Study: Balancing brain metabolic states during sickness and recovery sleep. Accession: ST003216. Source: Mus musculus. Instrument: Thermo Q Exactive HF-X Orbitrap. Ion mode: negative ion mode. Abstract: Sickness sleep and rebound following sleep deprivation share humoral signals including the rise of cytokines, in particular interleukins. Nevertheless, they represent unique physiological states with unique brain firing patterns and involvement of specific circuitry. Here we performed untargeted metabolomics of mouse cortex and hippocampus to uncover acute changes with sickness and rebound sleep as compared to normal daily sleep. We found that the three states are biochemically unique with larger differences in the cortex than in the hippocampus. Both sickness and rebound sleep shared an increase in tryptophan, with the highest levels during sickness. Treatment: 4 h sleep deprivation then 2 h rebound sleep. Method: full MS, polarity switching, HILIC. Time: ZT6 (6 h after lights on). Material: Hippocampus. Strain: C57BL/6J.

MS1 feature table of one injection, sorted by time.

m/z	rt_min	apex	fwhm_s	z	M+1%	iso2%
96.969	12.96	2.7e6	8	-	-	-
166.994	13.00	1.1e6	9	-	-	-
157.123	13.02	4.1e6	29	-	-	-
73.029	13.02	2.1e6	7	-	-	-
89.024	13.02	1.2e6	11	-	-	-
219.175	13.04	3.8e6	27	-	-	-
129.092	13.04	2.5e6	9	-	-	-
121.029	13.06	4.1e6	16	-	-	-
96.969	13.06	3.0e6	11	-	-	-
214.936	13.06	2.0e6	36	-	-	-
112.051	13.08	2.5e6	25	-	-	-
317.874	13.08	1.3e6	10	-	-	-
176.961	13.10	2.6e6	8	-	-	-
94.990	13.11	4.1e6	7	-	-	-
87.045	13.21	3.2e6	19	-	-	-
93.034	13.23	4.3e6	20	-	-	-
138.019	13.23	3.8e6	25	-	-	-
73.029	13.23	2.3e6	9	-	-	-
143.108	13.25	3.4e6	17	-	-	-
174.975	13.26	1.4e6	12	-	-	-
151.040	13.28	2.1e6	10	-	-	-
358.906	13.28	8.5e5	240	-	-	-
156.962	13.28	4.3e5	11	-	-	-
174.969	13.28	3.3e5	9	-	-	-
138.019	13.30	3.7e6	9	-	-	-
176.961	13.30	2.5e6	22	-	-	-
374.866	13.30	9.2e5	96	-	-	-
350.909	13.30	4.6e5	21	-	-	-
534.870	13.30	4.2e5	137	-	-	-
902.758	13.30	3.7e5	31	-	-	-
121.029	13.32	4.2e6	11	-	-	-
87.045	13.32	3.2e6	4	-	-	-
726.794	13.32	2.5e6	114	-	-	-
174.976	13.32	1.4e6	8	-	-	-
89.024	13.32	1.2e6	18	-	-	-
174.939	13.32	9.4e5	3	-	-	-
84.009	13.34	1.6e6	11	-	-	-
397.840	13.36	3.1e5	10	-	-	-
96.969	13.38	2.6e6	9	-	-	-
143.108	13.40	3.0e6	9	-	-	-
143.108	13.45	3.2e6	18	-	-	-
112.051	13.45	2.7e6	19	-	-	-
94.990	13.47	3.9e6	17	1	1	-
89.024	13.47	1.4e6	8	-	-	-
350.910	13.47	3.3e5	15	-	-	-
687.920	13.47	3.2e5	10	-	-	-
145.098	13.49	7.4e5	12	-	-	-
951.866	13.49	3.0e5	7	-	-	-
156.961	13.51	4.1e5	11	-	-	-
93.034	13.53	4.2e6	20	-	-	-
93.001	13.53	7.9e5	61	-	-	-
176.961	13.54	2.3e6	10	-	-	-
138.019	13.58	3.8e6	15	-	-	-
157.123	13.60	3.8e6	6	-	-	-
94.990	13.60	3.7e6	11	-	-	-
87.045	13.60	3.2e6	21	-	-	-
174.938	13.60	1.3e6	12	-	-	-
174.961	13.60	1.2e6	31	-	-	-
151.040	13.62	2.2e6	13	-	-	-
73.029	13.64	2.1e6	6	-	-	-
84.009	13.66	2.0e6	19	-	-	-
174.969	13.66	3.4e5	8	-	-	-
238.860	13.66	3.1e5	8	-	-	-
121.029	13.68	4.0e6	21	-	-	-
96.969	13.68	2.8e6	17	-	-	-
134.047	13.68	1.6e6	49	-	-	-
174.975	13.68	1.2e6	12	-	-	-
94.990	13.71	3.5e6	4	-	-	-
174.975	13.73	1.3e6	6	-	-	-
414.855	13.73	1.2e6	11	-	-	-
512.832	13.73	7.5e5	10	-	-	-
478.790	13.73	6.2e5	8	-	-	-
198.908	13.73	4.8e5	4	-	-	-
94.990	13.75	3.9e6	4	-	-	-
96.969	13.75	2.6e6	6	-	-	-
176.961	13.75	2.1e6	9	-	-	-
238.885	13.75	6.0e5	13	-	-	-
209.893	13.75	3.6e5	11	-	-	-
157.123	13.77	3.9e6	15	-	-	-
238.863	13.77	3.8e5	11	-	-	-
398.824	13.79	3.5e6	10	-	-	-
129.092	13.79	2.1e6	4	-	-	-
87.045	13.81	2.9e6	3	-	-	-
112.051	13.81	2.5e6	11	-	-	-
73.029	13.81	2.3e6	12	-	-	-
198.908	13.81	8.8e5	7	-	-	-
156.942	13.81	3.2e5	16	-	-	-
87.045	13.83	3.3e6	25	-	-	-
174.938	13.83	1.3e6	16	-	-	-
156.930	13.83	3.8e5	16	-	-	-
121.029	13.84	4.0e6	10	-	-	-
219.175	13.84	3.3e6	12	-	-	-
129.092	13.84	2.3e6	4	-	-	-
494.822	13.84	1.9e6	10	-	-	-
670.786	13.84	1.1e6	11	-	-	-
516.803	13.84	3.7e5	8	-	-	-
178.915	13.84	3.0e5	16	-	-	-
96.969	13.86	2.7e6	20	-	-	-
173.104	13.86	1.4e6	4	-	-	-
89.024	13.86	1.2e6	6	-	-	-
84.009	13.88	1.7e6	8	1	6	-
174.952	13.92	1.3e6	22	-	-	-
143.108	13.94	3.0e6	8	-	-	-
151.040	13.94	2.1e6	15	-	-	-
131.082	13.94	3.3e5	13	-	-	-
173.104	13.96	2.4e6	10	1	7	-
112.051	13.96	2.3e6	7	-	-	-
183.112	13.96	1.9e6	13	-	-	-
84.009	13.96	1.7e6	7	-	-	-
174.975	13.96	1.3e6	13	-	-	-
156.943	13.96	4.7e5	8	-	-	-
156.942	13.96	3.7e5	21	-	-	-
350.908	13.96	3.4e5	25	-	-	-
94.990	13.98	3.4e6	18	-	-	-
138.020	14.01	3.3e6	8	-	-	-
219.175	14.03	3.4e6	19	-	-	-
129.092	14.03	2.3e6	8	-	-	-
93.034	14.05	4.2e6	19	-	-	-
101.061	14.05	4.2e6	30	-	-	-
151.040	14.07	2.2e6	17	-	-	-
89.024	14.09	1.2e6	19	-	-	-
138.019	14.13	3.7e6	12	-	-	-
156.961	14.13	3.8e5	7	-	-	-
84.009	14.14	1.8e6	9	-	-	-
350.908	14.14	3.8e5	27	-	-	-
129.092	14.16	2.3e6	7	-	-	-
73.029	14.18	2.4e6	20	-	-	-
156.949	14.18	3.8e5	13	-	-	-
78.959	14.20	4.6e6	13	-	-	-
166.994	14.20	1.5e6	39	-	-	-
143.108	14.24	3.1e6	12	-	-	-
96.969	14.24	2.6e6	13	-	-	-
176.961	14.24	2.1e6	26	-	-	-
156.930	14.24	3.9e5	25	-	-	-
156.961	14.26	3.3e5	4	-	-	-
174.975	14.29	1.2e6	12	-	-	-
174.937	14.29	8.9e5	7	-	-	-
112.051	14.31	2.4e6	48	-	-	-
166.994	14.31	1.5e6	25	-	-	-
156.962	14.31	3.8e5	10	-	-	-
78.959	14.33	4.6e6	11	-	-	-
93.034	14.33	4.0e6	11	-	-	-
101.061	14.33	3.7e6	8	-	-	-
143.108	14.33	3.4e6	26	-	-	-
73.029	14.33	2.3e6	11	-	-	-
151.040	14.33	2.1e6	8	-	-	-
174.961	14.33	1.3e6	42	-	-	-
790.832	14.33	7.3e5	91	-	-	-
350.933	14.33	4.1e5	110	-	-	-
174.965	14.33	3.4e5	9	-	-	-
214.937	14.35	1.6e6	9	-	-	-
156.950	14.35	3.5e5	25	-	-	-
138.019	14.39	3.7e6	20	-	-	-
84.009	14.39	1.8e6	22	-	-	-
902.758	14.39	3.4e5	100	-	-	-
966.796	14.39	3.1e5	85	1	19	-
238.892	14.44	4.3e6	11	-	-	-
219.175	14.44	3.3e6	33	-	-	-
101.061	14.46	4.1e6	6	-	-	-
157.123	14.46	4.0e6	20	-	-	-
94.990	14.46	3.3e6	19	-	-	-
96.969	14.46	2.6e6	10	-	-	-
151.040	14.46	2.0e6	21	-	-	-
174.952	14.46	1.4e6	25	-	-	-
350.908	14.46	4.1e5	38	-	-	-
174.976	14.48	8.3e5	8	-	-	-
73.029	14.50	2.2e6	22	-	-	-
78.959	14.56	4.2e6	4	-	-	-
121.029	14.56	3.9e6	16	-	-	-
134.047	14.56	1.5e6	20	-	-	-
93.034	14.58	4.2e6	11	-	-	-
87.045	14.58	3.2e6	21	-	-	-
176.961	14.58	2.0e6	37	-	-	-
179.056	14.58	1.0e6	27	-	-	-
152.035	14.58	6.6e5	734	-	-	-
156.930	14.63	3.9e5	6	-	-	-
174.937	14.65	1.0e6	6	-	-	-
96.969	14.67	2.7e6	12	-	-	-
174.975	14.67	1.2e6	6	-	-	-
94.990	14.69	2.7e6	6	-	-	-
156.942	14.69	3.4e5	24	-	-	-
174.976	14.72	9.6e5	8	-	-	-
156.930	14.72	3.9e5	7	-	-	-
238.892	14.74	2.9e6	15	-	-	-
174.938	14.74	1.2e6	11	-	-	-
93.034	14.76	4.1e6	10	-	-	-
121.029	14.76	4.0e6	8	-	-	-
219.175	14.76	3.3e6	7	-	-	-
96.969	14.76	2.4e6	9	-	-	-
174.937	14.78	7.5e5	5	-	-	-
78.959	14.80	4.3e6	17	-	-	-
87.045	14.80	3.2e6	21	-	-	-
129.092	14.80	2.3e6	10	-	-	-
179.056	14.80	9.2e5	6	-	-	-
174.962	14.80	7.4e5	12	-	-	-
143.108	14.82	3.2e6	10	-	-	-
84.009	14.82	1.5e6	7	-	-	-
214.936	14.84	1.4e6	35	-	-	-
174.976	14.84	1.0e6	4	-	-	-
106.041	14.84	3.7e5	6	-	-	-
96.969	14.86	2.4e6	9	-	-	-
174.952	14.87	1.4e6	21	-	-	-
350.909	14.87	4.0e5	46	-	-	-
138.019	14.89	3.6e6	9	-	-	-
166.994	14.89	1.2e6	13	-	-	-
179.056	14.89	1.1e6	13	-	-	-
84.009	14.91	2.0e6	13	-	-	-
156.942	14.91	3.4e5	11	-	-	-
112.051	14.93	2.7e6	11	-	-	-
129.092	14.93	2.3e6	6	-	-	-
219.175	14.95	3.3e6	8	-	-	-
196.938	14.95	1.3e6	168	-	-	-
89.024	14.95	1.0e6	6	1	6	-
256.871	14.95	4.3e5	50	-	-	-
156.962	14.95	3.2e5	6	-	-	-
156.942	14.97	3.8e5	18	-	-	-
138.019	14.99	3.9e6	6	-	-	-
143.108	14.99	3.3e6	8	-	-	-
166.994	14.99	1.2e6	13	-	-	-
156.944	14.99	8.9e5	4	-	-	-
157.123	15.02	4.1e6	7	-	-	-
129.092	15.02	2.5e6	9	-	-	-
174.975	15.02	1.2e6	12	-	-	-
143.108	15.04	3.0e6	3	-	-	-
93.001	15.04	8.7e5	73	-	-	-
121.029	15.06	4.0e6	15	-	-	-
174.952	15.08	1.2e6	20	-	-	-
101.024	15.10	6.8e5	67	-	-	-
156.950	15.10	3.1e5	35	-	-	-
73.029	15.12	2.3e6	11	-	-	-
238.892	15.12	2.3e6	10	-	-	-
151.040	15.12	2.1e6	27	-	-	-
179.056	15.12	1.0e6	17	-	-	-
138.020	15.14	3.9e6	8	-	-	-
219.175	15.14	3.8e6	9	-	-	-
112.052	15.16	2.4e6	16	-	-	-
84.009	15.16	1.8e6	11	-	-	-
93.001	15.16	8.3e5	10	-	-	-
174.962	15.16	6.8e5	7	-	-	-
143.108	15.17	3.4e6	7	-	-	-
101.061	15.21	4.6e6	24	-	-	-
157.123	15.21	4.3e6	13	-	-	-
138.020	15.21	3.6e6	4	-	-	-
129.092	15.21	2.7e6	18	-	-	-
176.961	15.21	2.0e6	29	-	-	-
350.933	15.21	3.7e5	45	-	-	-
89.024	15.23	1.3e6	9	-	-	-
85.029	15.23	6.1e5	10	-	-	-
121.029	15.27	4.3e6	12	-	-	-
101.061	15.27	4.0e6	3	-	-	-
138.020	15.27	3.8e6	3	-	-	-
174.976	15.27	1.1e6	7	-	-	-
219.175	15.29	3.6e6	10	-	-	-
392.877	15.29	1.5e6	208	-	-	-
252.934	15.29	4.3e5	118	-	-	-
93.034	15.31	4.4e6	20	-	-	-
214.937	15.31	1.4e6	10	-	-	-
234.936	15.31	7.3e5	202	-	-	-
350.910	15.31	3.9e5	12	-	-	-
350.908	15.31	3.8e5	34	-	-	-
96.969	15.32	2.5e6	10	-	-	-
73.029	15.32	2.3e6	12	-	-	-
550.830	15.32	7.7e5	108	-	-	-
156.950	15.34	3.4e5	30	-	-	-
156.929	15.34	3.2e5	34	-	-	-
238.892	15.36	1.8e6	28	-	-	-
174.975	15.36	1.0e6	7	-	-	-
93.001	15.36	8.6e5	10	-	-	-
78.959	15.40	3.9e6	10	-	-	-
73.029	15.42	2.3e6	20	-	-	-
219.175	15.44	3.6e6	6	-	-	-
89.024	15.44	1.3e6	80	-	-	-
171.139	15.46	1.6e6	25	-	-	-
196.938	15.46	1.4e6	30	-	-	-
174.936	15.46	5.3e5	7	-	-	-
138.019	15.47	3.7e6	12	-	-	-
174.976	15.47	9.5e5	16	-	-	-
156.962	15.47	3.5e5	12	-	-	-
174.938	15.49	1.0e6	6	-	-	-
93.001	15.49	9.0e5	5	-	-	-
143.108	15.51	3.4e6	6	-	-	-
96.969	15.51	2.5e6	9	-	-	-
84.009	15.51	1.7e6	16	-	-	-
93.034	15.53	4.3e6	12	-	-	-
78.959	15.57	3.7e6	10	-	-	-
176.961	15.57	2.0e6	14	-	-	-
179.056	15.57	9.7e5	70	-	-	-
157.123	15.61	4.3e6	7	-	-	-
214.937	15.61	1.3e6	12	-	-	-
174.952	15.61	1.1e6	21	-	-	-
121.029	15.62	4.2e6	8	-	-	-
219.175	15.62	3.8e6	9	-	-	-
143.108	15.62	3.6e6	24	-	-	-
87.045	15.62	3.4e6	52	-	-	-
94.990	15.62	2.6e6	58	-	-	-
196.938	15.62	2.6e6	10	-	-	-
96.969	15.62	2.5e6	9	-	-	-
713.840	15.62	3.1e5	38	-	-	-
101.061	15.64	4.4e6	12	-	-	-
174.975	15.64	1.1e6	9	-	-	-
174.939	15.66	5.9e5	9	-	-	-
801.822	15.66	3.4e5	20	-	-	-
350.909	15.66	3.1e5	19	-	-	-
176.961	15.68	1.6e6	10	-	-	-
171.139	15.68	1.5e6	14	-	-	-
157.123	15.70	4.3e6	11	-	-	-
548.866	15.70	3.3e6	10	1	4	5
166.994	15.70	1.4e6	65	-	-	-
724.832	15.70	8.2e5	8	-	-	-
121.029	15.74	4.2e6	33	-	-	-
101.061	15.74	4.2e6	9	-	-	-
129.092	15.74	2.5e6	20	-	-	-
570.849	15.74	2.1e6	7	1	3	3
234.923	15.74	9.7e5	118	-	-	-
174.976	15.74	8.0e5	12	-	-	-
746.814	15.74	7.4e5	6	-	-	-
647.841	15.74	4.0e5	6	-	-	-
658.831	15.74	3.6e5	5	-	-	-
115.076	15.76	4.8e6	8	-	-	-
394.884	15.76	3.6e6	7	1	2	-
592.831	15.76	1.9e6	6	-	-	-
174.953	15.76	1.2e6	11	-	-	-
790.777	15.76	3.9e5	5	-	-	-
669.822	15.76	3.8e5	3	-	-	-
768.795	15.76	3.7e5	6	-	-	-
416.866	15.78	3.4e6	7	-	-	-
614.813	15.78	1.2e6	6	-	-	-
636.795	15.78	1.1e6	6	-	-	-
438.848	15.79	2.6e6	7	-	-	-
460.830	15.79	1.9e6	6	-	-	-
427.857	15.79	9.7e5	6	-	-	-
680.759	15.79	7.2e5	5	-	-	-
537.822	15.79	7.0e5	3	-	-	-
359.872	15.79	6.1e5	6	-	-	-
559.804	15.79	5.8e5	5	-	-	-
548.813	15.79	5.7e5	5	-	-	-
478.841	15.79	5.5e5	7	-	-	-
570.795	15.79	5.0e5	5	-	-	-
328.884	15.79	3.9e5	6	-	-	-
317.893	15.79	3.6e5	5	-	-	-
647.786	15.79	3.2e5	5	-	-	-
188.939	15.81	3.9e6	5	-	-	-
535.794	15.81	9.7e5	5	-	-	-
392.858	15.81	9.0e5	6	-	-	-
403.848	15.81	7.8e5	6	-	-	-
291.899	15.81	5.9e5	6	-	-	-
581.786	15.81	5.6e5	5	-	-	-
524.804	15.81	5.5e5	5	-	-	-
471.822	15.81	5.5e5	5	-	-	-
588.777	15.81	5.3e5	5	-	-	-
500.823	15.81	5.3e5	7	-	-	-
566.795	15.81	5.2e5	6	-	-	-
482.812	15.81	4.7e5	5	-	-	-
544.813	15.81	4.6e5	7	-	-	-
702.742	15.81	3.9e5	5	-	-	-
603.768	15.81	3.8e5	5	-	-	-
412.854	15.81	3.2e5	6	-	-	-
339.875	15.81	3.2e5	5	-	-	-
423.845	15.81	3.1e5	6	-	-	-
350.866	15.81	3.1e5	6	-	-	-
614.758	15.81	3.1e5	5	-	-	-
324.885	15.83	2.4e6	21	-	-	-
112.052	15.83	2.3e6	14	-	-	-
399.849	15.83	1.9e6	7	-	-	-
388.858	15.83	1.6e6	6	-	-	-
346.867	15.83	1.4e6	8	-	-	-
335.876	15.83	1.1e6	7	-	-	-
456.831	15.83	8.9e5	6	-	-	-
467.822	15.83	8.7e5	7	-	-	-
531.795	15.83	8.5e5	6	-	-	-
478.812	15.83	7.1e5	7	-	-	-
116.928	15.83	7.0e5	227	-	-	-
520.804	15.83	6.8e5	6	-	-	-
584.777	15.83	6.7e5	6	-	-	-
414.839	15.83	6.3e5	6	-	-	-
366.863	15.83	5.9e5	7	-	-	-
604.774	15.83	5.0e5	6	-	-	-
599.768	15.83	4.8e5	5	-	-	-
551.791	15.83	4.7e5	5	-	-	-
573.786	15.83	4.3e5	6	-	-	-
657.756	15.83	3.5e5	5	-	-	-
377.867	15.83	3.2e5	7	-	-	-
302.890	15.83	3.2e5	6	-	-	-
166.957	15.85	4.3e6	5	-	-	-
73.029	15.85	2.5e6	48	-	-	-
140.978	15.85	2.1e6	5	-	-	-
430.849	15.85	2.1e6	20	-	-	-
452.831	15.85	1.9e6	7	1	6	-
419.845	15.85	1.5e6	7	-	-	-
470.841	15.85	1.4e6	18	-	-	-
558.795	15.85	1.3e6	10	-	-	-
505.813	15.85	1.3e6	7	-	-	-
536.813	15.85	1.3e6	18	-	-	-
525.809	15.85	1.2e6	7	-	-	-
472.827	15.85	1.2e6	8	-	-	-
637.760	15.85	5.9e5	6	-	-	-
578.792	15.85	4.8e5	7	-	-	-
690.742	15.85	4.3e5	6	-	-	-
441.840	15.85	3.7e5	5	-	-	-
194.906	15.85	3.3e5	7	-	-	-
